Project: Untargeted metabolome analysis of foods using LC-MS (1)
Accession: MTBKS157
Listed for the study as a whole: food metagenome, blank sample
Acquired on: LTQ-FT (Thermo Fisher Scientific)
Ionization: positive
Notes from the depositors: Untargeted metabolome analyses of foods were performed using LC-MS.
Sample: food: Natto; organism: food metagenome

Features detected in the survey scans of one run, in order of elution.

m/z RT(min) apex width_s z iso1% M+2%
1124.480 36.24 6.6e5 15 - - -
356.218 36.24 3.7e5 18 - - -
571.977 36.24 3.6e5 15 - - -
495.247 36.24 2.6e5 19 - - -
614.332 36.31 7.9e5 19 2 67 -
704.342 36.31 5.6e5 49 - - -
477.238 36.31 4.8e5 19 - - -
775.431 36.31 3.5e5 29 - - -
518.834 36.31 2.2e5 29 - - -
676.330 36.37 9.6e5 57 1 50 29
747.404 36.37 7.6e5 18 - - -
328.223 36.37 5.8e5 22 - - -
742.365 36.37 4.3e5 15 - - -
806.410 36.43 3.9e5 26 - - -
601.259 36.43 3.8e5 29 - - -
902.348 36.43 2.7e5 14 - - -
401.276 36.48 9.5e5 18 - - -
576.395 36.48 5.7e5 14 - - -
1124.106 36.48 2.8e5 22 - - -
874.419 36.48 2.4e5 69 - - -
839.172 36.48 2.3e5 30 - - -
671.962 36.48 1.9e5 57 - - -
950.413 36.54 1.2e6 38 1 51 -
601.356 36.54 1.1e6 14 - - -
631.341 36.54 6.1e5 22 - - -
606.252 36.54 4.6e5 14 - - -
562.070 36.54 4.0e5 118 - - -
479.299 36.54 3.9e5 22 - - -
673.219 36.54 2.9e5 92 - - -
451.255 36.61 1.3e6 15 - - -
711.020 36.61 1.1e6 27 3 147 -
768.367 36.61 1.0e6 34 2 81 -
394.233 36.61 5.6e5 30 - - -
612.643 36.61 5.1e5 281 - - -
297.127 36.61 5.1e5 23 - - -
967.410 36.61 3.9e5 34 - - -
677.018 36.61 3.7e5 204 - - -
1066.043 36.61 3.6e5 24 - - -
516.970 36.61 3.4e5 127 - - -
1290.586 36.61 2.5e5 34 - - -
772.373 36.61 2.2e5 57 - - -
785.406 36.67 1.2e6 16 - - -
642.384 36.67 1.1e6 15 - - -
364.186 36.67 6.9e5 16 - - -
810.439 36.67 6.6e5 27 - - -
387.259 36.67 4.7e5 19 - - -
595.164 36.67 4.1e5 19 - - -
427.748 36.67 3.8e5 34 - - -
667.335 36.67 3.7e5 19 - - -
561.194 36.67 3.2e5 156 - - -
563.829 36.67 2.8e5 41 - - -
846.057 36.67 2.8e5 41 - - -
862.384 36.74 8.8e5 31 1 53 -
629.352 36.74 6.8e5 38 - - -
822.341 36.74 4.7e5 30 - - -
959.674 36.74 3.6e5 88 - - -
517.715 36.74 3.2e5 45 - - -
605.293 36.81 1.0e6 43 - - -
761.407 36.81 9.5e5 20 - - -
301.212 36.81 8.3e5 16 - - -
625.821 36.81 7.8e5 16 2 64 -
627.334 36.81 7.8e5 23 - - -
1066.530 36.81 6.4e5 69 2 82 -
873.414 36.81 5.0e5 16 - - -
750.335 36.81 4.9e5 24 - - -
682.671 36.81 3.9e5 24 - - -
505.750 36.81 3.4e5 20 - - -
974.498 36.81 2.9e5 27 - - -
674.482 36.81 2.8e5 31 - - -
804.402 36.81 2.7e5 30 - - -
703.836 36.81 2.7e5 16 - - -
760.389 36.81 2.7e5 46 - - -
532.769 36.81 2.2e5 20 - - -
559.454 36.81 1.7e5 27 - - -
330.239 36.87 1.3e6 16 - - -
417.235 36.87 7.8e5 24 - - -
682.010 36.87 4.7e5 39 - - -
574.419 36.87 4.5e5 20 - - -
522.259 36.87 4.0e5 27 - - -
1095.481 36.87 3.5e5 31 - - -
1186.597 36.87 2.7e5 31 - - -
500.307 36.94 5.0e5 19 - - -
623.375 36.94 4.0e5 15 - - -
716.340 36.94 3.2e5 27 - - -
1291.568 36.94 3.0e5 39 - - -
803.401 36.94 1.9e5 31 - - -
403.255 37.00 1.1e6 15 - - -
641.788 37.00 6.8e5 27 2 99 -
568.826 37.00 6.3e5 15 - - -
697.316 37.00 5.9e5 51 - - -
1025.517 37.00 5.4e5 27 - - -
678.306 37.00 4.2e5 35 - - -
536.789 37.00 3.1e5 23 - - -
447.244 37.00 1.8e5 39 - - -
871.414 37.06 9.7e5 27 - - -
545.319 37.06 8.2e5 12 - - -
462.235 37.06 6.5e5 23 - - -
362.207 37.06 6.4e5 15 - - -
659.828 37.06 5.1e5 15 - - -
494.261 37.06 4.6e5 15 - - -
